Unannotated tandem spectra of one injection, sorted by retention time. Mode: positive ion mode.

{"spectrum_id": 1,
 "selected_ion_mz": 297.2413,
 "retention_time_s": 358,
 "ms2": [[84.091, 357], [114.092, 292], [183.931, 408], [238.877, 153], [239.191, 357], [257.142, 408], [257.241, 328], [268.118, 394], [275.221, 197], [279.240, 277], [283.036, 438], [287.994, 44], [291.093, 394], [295.218, 226], [297.239, 999]]}

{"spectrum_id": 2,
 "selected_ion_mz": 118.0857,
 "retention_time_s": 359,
 "ms2": [[100.052, 178], [118.087, 999]]}

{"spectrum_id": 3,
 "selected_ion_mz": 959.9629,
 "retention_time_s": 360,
 "ms2": [[141.065, 223], [341.957, 259], [352.179, 213], [454.805, 195], [487.232, 154], [553.816, 209], [623.229, 200], [635.963, 164], [701.016, 250], [736.730, 191], [811.008, 177], [824.178, 232], [830.824, 204], [898.754, 182], [918.228, 154], [925.229, 186], [934.741, 186], [959.961, 999]]}

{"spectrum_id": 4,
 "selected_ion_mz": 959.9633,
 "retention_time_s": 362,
 "ms2": [[157.077, 241], [168.032, 225], [173.079, 247], [226.943, 346], [410.750, 335], [486.886, 203], [492.865, 302], [604.092, 209], [641.088, 209], [644.036, 252], [785.515, 225], [830.056, 236], [870.604, 214], [897.158, 236], [903.026, 241], [921.997, 252], [931.966, 247], [959.966, 999]]}

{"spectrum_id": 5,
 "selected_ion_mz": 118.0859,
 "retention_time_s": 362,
 "ms2": [[96.516, 128], [100.024, 85], [114.562, 48], [118.088, 999]]}

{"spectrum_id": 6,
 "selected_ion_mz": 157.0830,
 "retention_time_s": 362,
 "ms2": [[134.441, 147], [138.993, 345], [140.952, 309], [157.082, 999]]}

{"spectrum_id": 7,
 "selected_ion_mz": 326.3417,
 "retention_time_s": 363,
 "ms2": [[109.103, 462], [161.106, 313], [170.952, 239], [173.011, 276], [251.014, 246], [267.103, 298], [275.152, 313], [276.880, 343], [277.177, 306], [285.927, 418], [301.937, 365], [309.176, 336], [310.302, 358], [326.341, 999]]}

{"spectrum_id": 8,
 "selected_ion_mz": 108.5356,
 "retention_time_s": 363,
 "ms2": [[95.011, 872], [96.009, 999]]}

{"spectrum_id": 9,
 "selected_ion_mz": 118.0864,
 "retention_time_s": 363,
 "ms2": [[117.528, 166], [117.975, 97], [118.087, 999], [118.109, 187], [118.217, 36], [118.238, 69]]}

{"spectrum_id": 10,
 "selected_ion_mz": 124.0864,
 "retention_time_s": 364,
 "ms2": [[91.023, 463], [107.067, 355], [124.086, 999]]}

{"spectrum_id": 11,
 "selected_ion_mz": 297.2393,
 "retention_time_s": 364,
 "ms2": [[99.118, 471], [117.091, 479], [195.101, 171], [233.057, 560], [237.117, 374], [239.951, 374], [240.231, 325], [253.951, 357], [256.018, 366], [257.139, 641], [257.212, 520], [257.238, 130], [259.106, 284], [260.927, 276], [268.001, 309], [281.020, 211], [293.067, 171], [297.243, 999]]}

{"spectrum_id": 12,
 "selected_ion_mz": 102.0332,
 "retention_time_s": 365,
 "ms2": [[79.017, 628], [88.024, 999], [88.041, 264], [96.949, 206], [96.974, 158], [97.028, 474], [100.030, 268]]}

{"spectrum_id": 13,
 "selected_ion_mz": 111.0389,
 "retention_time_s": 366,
 "ms2": [[77.997, 310], [79.015, 434], [87.007, 803], [88.004, 277], [88.021, 304], [97.028, 999], [99.013, 413], [99.086, 103], [99.909, 163], [111.043, 353]]}

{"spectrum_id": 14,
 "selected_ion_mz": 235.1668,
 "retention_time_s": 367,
 "ms2": [[169.950, 269], [174.004, 229], [179.104, 99], [197.815, 201], [215.023, 103], [217.109, 178], [219.120, 190], [223.126, 233], [235.169, 999]]}

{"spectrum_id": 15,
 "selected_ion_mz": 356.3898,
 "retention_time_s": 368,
 "ms2": [[119.063, 136], [168.860, 153], [275.152, 124], [291.069, 159], [294.232, 162], [331.210, 268], [332.303, 159], [335.129, 65], [335.216, 97], [337.214, 35], [337.692, 59], [338.189, 65], [338.767, 65], [354.713, 100], [354.844, 38], [356.387, 999]]}

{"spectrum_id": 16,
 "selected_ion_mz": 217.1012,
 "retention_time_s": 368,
 "ms2": [[176.951, 466], [192.960, 999], [199.196, 910], [215.136, 599]]}

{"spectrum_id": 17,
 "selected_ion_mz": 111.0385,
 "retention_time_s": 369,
 "ms2": [[79.018, 429], [87.004, 362], [87.057, 141], [88.022, 968], [97.027, 300], [98.002, 325], [99.014, 999], [106.035, 398]]}

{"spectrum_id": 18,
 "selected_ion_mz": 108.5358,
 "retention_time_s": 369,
 "ms2": [[87.005, 249], [89.510, 193], [90.951, 215], [91.002, 47], [97.512, 240], [98.511, 999]]}

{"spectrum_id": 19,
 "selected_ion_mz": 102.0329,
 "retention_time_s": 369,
 "ms2": [[79.015, 999], [80.016, 619], [88.021, 557], [91.034, 645], [92.950, 575]]}

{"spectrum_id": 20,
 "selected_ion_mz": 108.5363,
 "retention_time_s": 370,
 "ms2": [[81.938, 380], [87.004, 999], [95.011, 503], [96.011, 520], [98.014, 685]]}

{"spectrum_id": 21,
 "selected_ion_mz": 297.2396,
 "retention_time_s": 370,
 "ms2": [[88.885, 272], [130.999, 563], [169.945, 509], [172.100, 372], [196.868, 581], [213.004, 500], [238.042, 472], [239.231, 454], [251.231, 490], [256.018, 327], [256.954, 418], [258.930, 400], [272.934, 527], [274.849, 472], [275.162, 381], [277.926, 263], [279.014, 409], [297.239, 999]]}

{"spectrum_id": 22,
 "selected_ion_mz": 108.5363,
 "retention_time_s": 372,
 "ms2": [[96.011, 532], [97.514, 491], [98.512, 999], [98.533, 338]]}

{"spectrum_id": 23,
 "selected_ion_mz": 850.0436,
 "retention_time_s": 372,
 "ms2": [[172.068, 336], [267.936, 218], [336.765, 218], [463.114, 242], [463.743, 213], [499.072, 242], [513.912, 242], [559.022, 198], [629.004, 282], [642.987, 297], [674.925, 213], [675.977, 242], [703.086, 213], [704.964, 252], [710.215, 242], [740.037, 247], [807.999, 999], [850.036, 475]]}

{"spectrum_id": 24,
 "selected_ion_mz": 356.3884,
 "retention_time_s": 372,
 "ms2": [[111.066, 74], [187.022, 226], [239.163, 239], [270.977, 239], [297.234, 261], [305.238, 178], [306.180, 226], [315.193, 235], [321.189, 256], [331.206, 113], [333.311, 191], [338.204, 109], [339.126, 209], [341.230, 161], [349.309, 52], [353.030, 61], [354.375, 530], [356.387, 999]]}

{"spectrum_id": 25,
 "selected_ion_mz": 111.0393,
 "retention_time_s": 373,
 "ms2": [[88.023, 645], [99.015, 999], [99.046, 417], [102.042, 177], [109.020, 860], [111.036, 734]]}

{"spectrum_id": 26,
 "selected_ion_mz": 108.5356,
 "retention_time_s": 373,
 "ms2": [[87.184, 53], [90.949, 139], [97.517, 160], [98.014, 203], [98.511, 999], [102.767, 192]]}

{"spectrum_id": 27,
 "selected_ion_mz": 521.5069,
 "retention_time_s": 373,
 "ms2": [[187.994, 236], [245.056, 572], [260.933, 381], [281.166, 602], [281.813, 313], [285.174, 389], [297.240, 275], [306.935, 389], [340.103, 389], [393.868, 290], [398.827, 297], [419.181, 427], [423.077, 488], [427.106, 351], [466.706, 359], [470.118, 336], [498.606, 442], [507.499, 999]]}

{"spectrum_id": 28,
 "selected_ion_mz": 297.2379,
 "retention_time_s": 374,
 "ms2": [[153.086, 371], [177.011, 283], [179.024, 150], [208.941, 416], [220.892, 336], [236.912, 336], [239.203, 486], [240.237, 389], [243.034, 150], [257.145, 327], [257.247, 354], [295.191, 433], [295.246, 495], [297.237, 999]]}

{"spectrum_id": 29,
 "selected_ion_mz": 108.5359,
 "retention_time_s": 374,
 "ms2": [[86.005, 438], [87.007, 502], [90.945, 372], [97.509, 355], [98.510, 999]]}

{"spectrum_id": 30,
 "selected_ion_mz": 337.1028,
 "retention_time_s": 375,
 "ms2": [[168.182, 276], [220.027, 213], [224.160, 97], [233.072, 306], [282.863, 170], [292.173, 145], [295.195, 238], [301.982, 209], [319.293, 291], [330.259, 29], [337.103, 999]]}

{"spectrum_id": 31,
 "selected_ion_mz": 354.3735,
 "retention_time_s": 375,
 "ms2": [[95.082, 206], [99.062, 191], [137.982, 159], [168.904, 115], [213.236, 166], [226.952, 260], [269.170, 133], [286.044, 188], [288.967, 133], [290.259, 159], [299.115, 94], [303.158, 216], [313.198, 213], [316.182, 94], [331.213, 141], [331.297, 112], [344.138, 133], [354.374, 999]]}

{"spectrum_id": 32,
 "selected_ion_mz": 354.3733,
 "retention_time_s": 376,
 "ms2": [[161.980, 160], [213.138, 283], [216.919, 242], [227.123, 242], [227.168, 227], [263.987, 242], [276.893, 278], [309.064, 108], [309.225, 67], [311.277, 139], [313.202, 216], [321.187, 391], [331.300, 273], [354.371, 999]]}

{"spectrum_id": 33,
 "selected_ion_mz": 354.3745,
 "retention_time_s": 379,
 "ms2": [[90.979, 235], [154.069, 145], [223.016, 204], [225.254, 176], [244.092, 142], [245.040, 200], [250.938, 169], [288.899, 180], [294.130, 145], [295.232, 128], [317.941, 176], [324.064, 142], [330.003, 159], [331.308, 211], [332.122, 176], [332.297, 156], [333.326, 173], [354.369, 999]]}

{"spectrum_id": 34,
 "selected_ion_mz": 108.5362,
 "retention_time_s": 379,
 "ms2": [[87.005, 325], [98.479, 279], [98.513, 999], [98.910, 213], [100.510, 385], [107.024, 294]]}

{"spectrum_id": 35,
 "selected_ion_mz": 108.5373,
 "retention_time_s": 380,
 "ms2": [[85.368, 381], [87.002, 647], [98.510, 999], [98.606, 207], [98.679, 135], [98.815, 82], [107.016, 309]]}

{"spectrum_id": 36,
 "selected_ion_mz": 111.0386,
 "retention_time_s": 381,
 "ms2": [[88.022, 561], [97.011, 644], [97.028, 999], [100.032, 545], [108.013, 636], [111.040, 429]]}

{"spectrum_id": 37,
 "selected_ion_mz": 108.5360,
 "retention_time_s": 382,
 "ms2": [[79.931, 87], [87.004, 854], [90.949, 521], [96.009, 999]]}

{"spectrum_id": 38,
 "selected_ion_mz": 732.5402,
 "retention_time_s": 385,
 "ms2": [[133.087, 746], [169.194, 597], [177.109, 701], [210.946, 999], [231.935, 716], [239.059, 671], [273.062, 805], [320.139, 776], [409.039, 597], [420.892, 567], [459.289, 760], [495.154, 492], [495.216, 925], [523.052, 492], [658.984, 582], [686.919, 731], [715.544, 477], [730.512, 492]]}

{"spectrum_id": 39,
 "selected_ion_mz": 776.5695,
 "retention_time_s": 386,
 "ms2": [[117.095, 742], [133.088, 999], [177.115, 554], [257.927, 406], [316.889, 514], [349.145, 534], [406.803, 633], [481.270, 336], [570.877, 406], [576.057, 475], [591.383, 326], [614.732, 317], [622.941, 425], [656.012, 455], [688.759, 583], [690.994, 376], [773.703, 336], [776.574, 989]]}

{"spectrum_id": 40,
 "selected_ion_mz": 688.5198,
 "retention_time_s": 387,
 "ms2": [[115.069, 561], [133.084, 891], [231.923, 346], [247.930, 323], [257.254, 307], [354.837, 307], [361.980, 384], [380.122, 338], [414.258, 392], [462.973, 284], [483.186, 300], [505.023, 361], [551.765, 377], [561.162, 392], [627.255, 415], [660.398, 522], [686.486, 300], [688.522, 999]]}

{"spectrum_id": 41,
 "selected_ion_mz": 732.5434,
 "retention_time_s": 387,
 "ms2": [[124.080, 840], [133.085, 553], [159.106, 648], [177.117, 616], [337.130, 468], [348.800, 446], [360.895, 500], [443.715, 585], [457.846, 510], [548.133, 478], [598.409, 457], [630.037, 670], [649.136, 563], [666.446, 510], [695.285, 468], [715.529, 457], [730.522, 999], [732.539, 733]]}

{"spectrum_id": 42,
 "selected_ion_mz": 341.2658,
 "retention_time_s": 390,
 "ms2": [[134.834, 91], [163.078, 272], [202.000, 293], [205.111, 206], [220.943, 194], [236.903, 58], [253.062, 157], [264.941, 202], [267.750, 107], [279.090, 182], [299.084, 132], [301.136, 186], [303.179, 132], [320.000, 41], [334.245, 145], [341.268, 999]]}

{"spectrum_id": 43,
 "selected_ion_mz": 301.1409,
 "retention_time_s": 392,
 "ms2": [[208.829, 393], [245.071, 504], [259.212, 427], [259.260, 341], [279.150, 649], [299.187, 376], [299.211, 248], [301.144, 999]]}

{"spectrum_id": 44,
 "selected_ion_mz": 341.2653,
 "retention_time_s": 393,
 "ms2": [[140.071, 110], [140.141, 108], [164.080, 140], [201.201, 104], [212.961, 80], [301.147, 92], [302.152, 92], [303.186, 64], [304.884, 88], [305.805, 64], [307.208, 86], [317.172, 100], [319.190, 116], [326.013, 94], [339.202, 94], [339.252, 112], [339.291, 106], [341.265, 999]]}

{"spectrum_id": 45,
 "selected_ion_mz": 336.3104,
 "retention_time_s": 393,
 "ms2": [[133.086, 198], [151.095, 508], [153.098, 186], [176.937, 178], [194.979, 190], [209.094, 136], [239.093, 215], [249.034, 281], [258.253, 145], [275.251, 235], [301.092, 107], [307.326, 161], [316.182, 235], [318.863, 83], [319.002, 235], [319.284, 999], [320.292, 70], [331.206, 186]]}

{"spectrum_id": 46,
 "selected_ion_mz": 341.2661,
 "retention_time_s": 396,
 "ms2": [[105.032, 54], [117.037, 54], [209.189, 10], [252.945, 109], [253.002, 84], [265.245, 32], [297.176, 62], [321.139, 75], [341.267, 999]]}

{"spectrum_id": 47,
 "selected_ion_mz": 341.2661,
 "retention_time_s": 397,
 "ms2": [[114.025, 72], [163.080, 106], [186.998, 69], [197.013, 43], [197.879, 37], [218.056, 67], [261.101, 83], [263.900, 60], [273.145, 63], [274.342, 52], [303.186, 23], [317.190, 49], [324.694, 21], [337.031, 87], [341.266, 999]]}

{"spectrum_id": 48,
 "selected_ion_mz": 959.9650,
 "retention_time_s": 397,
 "ms2": [[170.121, 437], [268.102, 579], [312.305, 697], [349.175, 495], [373.212, 336], [384.195, 395], [396.916, 344], [432.770, 344], [446.908, 319], [476.159, 437], [493.020, 327], [560.015, 353], [614.895, 504], [623.364, 369], [690.764, 353], [717.024, 428], [794.035, 319], [959.955, 999]]}

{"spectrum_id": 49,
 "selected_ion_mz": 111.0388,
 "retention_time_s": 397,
 "ms2": [[88.021, 984], [97.027, 775], [99.012, 999]]}

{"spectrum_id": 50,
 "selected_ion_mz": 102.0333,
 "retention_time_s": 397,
 "ms2": [[79.017, 206], [88.022, 999], [90.924, 61], [97.027, 235], [100.030, 177]]}

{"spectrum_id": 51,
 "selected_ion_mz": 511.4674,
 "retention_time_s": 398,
 "ms2": [[80.947, 41], [111.116, 52], [113.137, 53], [117.998, 56], [177.124, 68], [221.145, 82], [267.229, 999], [268.234, 87], [327.195, 74], [340.764, 43], [387.843, 45], [495.389, 233], [496.389, 44]]}

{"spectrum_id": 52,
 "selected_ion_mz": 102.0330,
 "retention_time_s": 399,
 "ms2": [[79.016, 565], [87.915, 398], [88.023, 934], [97.028, 999], [100.034, 449]]}

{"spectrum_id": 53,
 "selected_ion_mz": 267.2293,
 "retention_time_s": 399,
 "ms2": [[83.084, 72], [97.099, 191], [98.872, 52], [111.121, 74], [115.996, 30], [121.111, 58], [125.132, 73], [153.160, 59], [155.090, 51], [177.165, 59], [227.238, 75], [228.044, 60], [228.178, 67], [228.244, 67], [244.005, 16], [265.128, 70], [267.230, 999]]}

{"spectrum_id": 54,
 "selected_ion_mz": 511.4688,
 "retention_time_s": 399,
 "ms2": [[127.151, 41], [133.087, 49], [267.229, 999], [268.232, 115], [268.273, 44], [269.239, 43], [327.208, 85], [495.391, 113], [496.393, 79]]}

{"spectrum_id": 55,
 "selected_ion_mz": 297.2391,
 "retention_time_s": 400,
 "ms2": [[139.154, 196], [152.978, 233], [179.032, 173], [184.125, 280], [239.237, 233], [255.929, 135], [257.139, 145], [260.966, 135], [272.967, 318], [297.240, 999]]}

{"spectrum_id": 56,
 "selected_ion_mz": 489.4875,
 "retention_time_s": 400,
 "ms2": [[83.088, 429], [97.103, 487], [177.109, 619], [227.239, 405], [233.078, 371], [243.155, 413], [254.141, 438], [267.226, 438], [271.252, 371], [272.064, 503], [274.183, 438], [281.210, 495], [294.931, 454], [346.191, 503], [348.091, 429], [393.245, 999], [432.253, 429], [461.827, 487]]}

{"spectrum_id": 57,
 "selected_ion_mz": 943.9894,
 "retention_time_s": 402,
 "ms2": [[311.287, 229], [325.206, 218], [461.046, 282], [486.039, 250], [503.327, 266], [534.870, 282], [573.007, 218], [624.182, 239], [636.019, 282], [683.146, 229], [774.394, 207], [786.802, 207], [803.783, 229], [833.117, 292], [845.904, 234], [851.511, 287], [889.599, 287], [943.996, 999]]}

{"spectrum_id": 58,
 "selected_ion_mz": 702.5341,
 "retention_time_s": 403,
 "ms2": [[133.088, 143], [177.112, 110], [210.190, 131], [221.149, 159], [223.152, 128], [248.804, 105], [267.009, 108], [363.180, 120], [431.171, 143], [478.909, 128], [487.983, 138], [503.296, 143], [577.083, 128], [625.643, 179], [641.017, 174], [675.447, 108], [685.503, 205], [702.540, 999]]}

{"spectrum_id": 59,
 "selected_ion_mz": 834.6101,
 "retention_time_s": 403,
 "ms2": [[89.067, 269], [113.128, 186], [115.073, 181], [133.083, 186], [141.160, 186], [177.110, 470], [183.209, 436], [221.135, 338], [265.164, 196], [268.261, 230], [420.028, 196], [584.975, 186], [692.086, 215], [789.978, 225], [799.174, 186], [805.317, 304], [817.592, 294], [834.613, 999]]}

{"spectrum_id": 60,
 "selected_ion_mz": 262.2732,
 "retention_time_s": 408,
 "ms2": [[111.116, 350], [125.131, 999], [171.118, 414], [212.065, 76], [227.241, 623], [228.244, 395]]}

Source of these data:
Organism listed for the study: Homo sapiens
Instrument: maXis
Preparation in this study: Products extracted in 50:50 ethanol/water, dried, resuspended with internal standards (fluconazole, amitriptyline); UPLC C18 column, maXis Q-TOF, positive ESI, data-dependent MS/MS, m/z 80-2000.
Method: UPLC-Q-TOF maXis positive mode
Material: personal beauty product
Study: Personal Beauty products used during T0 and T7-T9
